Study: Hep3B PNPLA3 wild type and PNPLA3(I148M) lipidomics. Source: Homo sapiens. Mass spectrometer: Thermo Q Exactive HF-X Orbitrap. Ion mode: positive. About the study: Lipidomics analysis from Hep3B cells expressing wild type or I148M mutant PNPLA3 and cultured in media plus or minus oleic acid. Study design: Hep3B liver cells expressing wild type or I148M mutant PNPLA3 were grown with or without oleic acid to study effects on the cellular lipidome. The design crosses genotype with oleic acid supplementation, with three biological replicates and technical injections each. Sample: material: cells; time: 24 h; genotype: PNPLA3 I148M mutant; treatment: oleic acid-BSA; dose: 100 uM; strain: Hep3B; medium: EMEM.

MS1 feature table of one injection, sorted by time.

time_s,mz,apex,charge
1149,569.456,5.9e5,-
1149,391.284,5.2e5,-
1149,1674.384,5.1e5,1
1150,1496.041,3.6e6,-
1150,504.041,7.8e5,-
1150,585.477,5.5e5,-
1151,932.770,5.5e6,1
1151,547.472,5.4e6,1
1151,839.652,4.0e6,-
1151,1427.995,3.3e6,1
1151,936.800,1.3e6,1
1151,743.678,9.3e5,-
1151,1593.398,7.8e5,1
1151,667.662,7.5e5,-
1151,1644.414,6.5e5,-
1151,686.655,5.9e5,-
1151,1746.465,5.8e5,-
1152,549.488,4.6e6,1
1152,915.684,4.5e6,1
1152,950.780,3.9e6,1
1152,1696.446,1.5e6,1
1152,865.662,1.2e6,-
1152,861.774,1.1e6,-
1152,877.725,1.1e6,-
1152,1669.429,9.9e5,1
1152,523.472,9.0e5,-
1152,1695.444,8.7e5,-
1152,1700.398,8.5e5,1
1152,223.685,6.6e5,-
1152,986.885,6.2e5,-
1153,874.749,4.2e6,1
1153,411.362,2.1e6,-
1153,719.649,1.3e6,-
1153,1721.455,6.2e5,1
1153,1599.357,5.8e5,-
1153,1771.473,5.6e5,-
1153,826.692,5.1e5,-
1154,824.682,7.1e6,-
1154,840.656,2.4e6,1
1154,573.487,2.3e6,1
1154,419.315,1.3e6,-
1154,1646.431,7.7e5,-
1154,1625.371,7.4e5,-
1154,546.285,6.8e5,-
1154,825.616,6.3e5,-
1154,755.696,6.3e5,-
1154,862.700,5.1e5,-
1155,1454.009,3.4e6,1
1155,519.441,3.1e6,1
1155,860.771,1.6e6,-
1155,1681.408,1.4e6,1
1155,1619.410,1.2e6,1
1155,902.773,9.7e5,-
1155,724.680,8.6e5,-
1155,424.363,6.7e5,-
1155,640.586,6.0e5,-
1155,275.277,5.8e5,-
1155,331.190,5.4e5,-
1155,885.673,6.7e6,1
1155,936.743,3.1e6,1
1155,901.648,2.0e6,1
1155,1475.988,1.6e6,1
1155,713.550,1.5e6,1
1155,467.315,1.5e6,-
1155,664.696,1.4e6,-
1155,509.362,1.4e6,-
1155,535.378,1.3e6,-
1155,603.440,1.3e6,-
1155,399.252,1.2e6,-
1155,739.570,1.2e6,-
1155,591.441,1.0e6,-
1155,982.785,1.0e6,1
1155,441.299,1.0e6,-
1155,1708.427,9.1e5,-
1155,645.488,9.1e5,-
1155,659.508,8.4e5,-
1155,727.566,6.9e5,-
1156,991.714,3.8e6,1
1156,1026.811,2.1e6,1
1156,671.504,1.7e6,-
1156,1267.158,1.4e6,1
1156,700.606,1.4e6,-
1156,781.613,1.4e6,1
1156,1250.137,1.4e6,1
1156,383.331,1.1e6,-
1156,577.425,1.0e6,-
1156,523.378,8.6e5,-
1156,664.642,5.6e5,-
1157,945.822,4.1e6,1
1157,965.700,2.2e6,1
1157,939.741,1.9e6,1
1157,619.530,1.2e6,-
1157,861.695,7.2e5,-
1157,681.596,7.0e5,-
1158,949.726,6.1e6,1
1158,601.519,3.0e6,1
1158,958.785,2.6e6,1
1158,1017.730,1.3e6,-
1158,868.793,1.1e6,1
1158,760.690,8.3e5,-
